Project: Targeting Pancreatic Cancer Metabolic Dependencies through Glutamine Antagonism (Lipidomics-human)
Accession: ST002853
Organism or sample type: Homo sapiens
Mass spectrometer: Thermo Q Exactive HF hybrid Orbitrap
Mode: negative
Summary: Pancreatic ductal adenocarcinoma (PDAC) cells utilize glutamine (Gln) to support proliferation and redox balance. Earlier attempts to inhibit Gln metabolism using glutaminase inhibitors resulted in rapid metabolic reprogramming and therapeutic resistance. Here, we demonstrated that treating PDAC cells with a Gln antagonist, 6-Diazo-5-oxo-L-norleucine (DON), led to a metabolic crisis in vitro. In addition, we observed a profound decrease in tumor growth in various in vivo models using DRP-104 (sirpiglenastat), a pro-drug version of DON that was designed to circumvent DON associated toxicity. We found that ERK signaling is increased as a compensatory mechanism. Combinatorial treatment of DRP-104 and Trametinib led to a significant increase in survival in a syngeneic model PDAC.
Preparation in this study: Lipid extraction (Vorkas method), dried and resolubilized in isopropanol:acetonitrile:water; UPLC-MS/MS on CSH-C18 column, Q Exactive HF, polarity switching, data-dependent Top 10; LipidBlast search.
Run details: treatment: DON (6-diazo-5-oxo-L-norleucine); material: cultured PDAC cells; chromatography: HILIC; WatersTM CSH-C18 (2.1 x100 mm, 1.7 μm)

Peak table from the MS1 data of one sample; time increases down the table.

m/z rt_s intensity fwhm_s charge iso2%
121.5192 612 4.1e4 18 - -
280.1030 612 3.4e4 13 - -
269.0537 612 3.4e4 18 - -
94.9075 612 3.1e4 11 - -
199.9530 612 3.0e4 9 - -
191.0188 612 2.4e4 13 - -
118.0496 612 2.4e4 10 - -
128.8650 612 2.4e4 9 - -
260.7601 612 2.2e4 9 - -
170.8710 614 1.2e5 13 - -
261.0552 614 7.4e4 15 - -
154.9459 614 6.7e4 16 - -
197.9567 614 6.3e4 12 - -
256.7661 614 5.9e4 12 - -
92.9104 614 4.9e4 16 - -
418.1103 614 4.6e4 10 - -
94.9070 614 3.8e4 15 - -
378.0964 614 3.8e4 10 - -
96.9511 614 3.7e4 17 - -
320.7412 614 3.5e4 17 - -
130.8610 614 3.4e4 8 - -
366.8849 614 3.1e4 12 - -
169.0976 614 3.1e4 14 - -
146.8335 614 3.0e4 10 - -
128.8641 614 2.9e4 9 - -
144.8371 614 2.8e4 9 - -
314.7245 614 2.8e4 13 - -
441.8705 614 2.2e4 9 - -
208.8444 614 2.0e4 17 - -
264.7802 615 1.2e5 15 - -
204.8244 615 1.2e5 12 - -
233.9232 615 1.1e5 12 - -
260.7859 615 1.0e5 12 - -
260.9171 615 8.5e4 12 - -
253.2165 615 8.5e4 25 1 -
364.8877 615 7.7e4 12 - -
252.9405 615 7.4e4 9 - -
99.9242 615 7.2e4 19 - -
275.9344 615 6.5e4 13 - -
335.9010 615 6.1e4 13 - -
246.0563 615 5.9e4 21 - -
315.9036 615 5.4e4 13 - -
346.8900 615 5.0e4 13 - -
380.9037 615 4.9e4 10 - -
197.9577 615 4.8e4 11 - -
291.0653 615 4.2e4 13 - -
321.0481 615 3.8e4 18 - -
258.7630 615 3.8e4 11 - -
396.8641 615 3.6e4 15 - -
370.8668 615 3.4e4 9 - -
306.0755 615 3.4e4 9 - -
379.9077 615 3.1e4 12 - -
371.0073 615 3.1e4 9 - -
121.0282 615 3.1e4 23 - -
150.8857 615 3.1e4 16 - -
302.9271 615 3.0e4 9 - -
254.9379 615 2.9e4 10 - -
150.8589 615 2.7e4 12 - -
216.9897 615 2.6e4 11 - -
245.1136 615 2.4e4 16 - -
236.9270 615 2.4e4 13 - -
348.8873 615 2.3e4 15 - -
78.9578 615 2.1e4 23 - -
287.9105 617 9.5e4 15 - -
406.9009 617 9.1e4 12 1 -
77.7331 617 9.0e4 19 - -
77.7560 617 8.9e4 20 - -
234.9298 617 6.6e4 11 - -
202.8272 617 6.2e4 13 - -
134.8827 617 6.2e4 9 - -
206.8217 617 5.9e4 12 - -
310.9015 617 5.8e4 13 - -
292.8905 617 5.8e4 12 - -
243.0558 617 5.6e4 12 - -
208.9880 617 5.3e4 15 - -
92.9431 617 5.3e4 13 - -
94.9405 617 3.9e4 12 - -
266.7773 617 3.7e4 13 - -
316.9016 617 3.4e4 11 - -
248.0533 617 3.3e4 18 - -
130.9151 617 3.3e4 9 - -
74.9607 617 3.2e4 16 - -
254.7691 617 3.2e4 10 - -
322.7386 617 3.1e4 16 - -
128.9173 617 3.1e4 10 - -
144.9000 617 3.0e4 9 - -
77.7105 617 3.0e4 17 - -
278.9274 617 3.0e4 12 - -
434.8922 617 2.9e4 10 - -
439.8751 617 2.7e4 7 - -
334.9122 617 2.6e4 12 - -
200.9502 617 2.6e4 7 - -
215.0090 617 2.6e4 7 - -
77.7611 617 2.5e4 14 - -
117.0180 617 2.4e4 17 - -
210.9862 617 2.0e4 13 - -
284.0481 618 1.3e5 9 - -
162.8378 618 8.9e4 11 - -
108.9359 618 8.0e4 23 - -
106.0396 618 6.8e4 11 - -
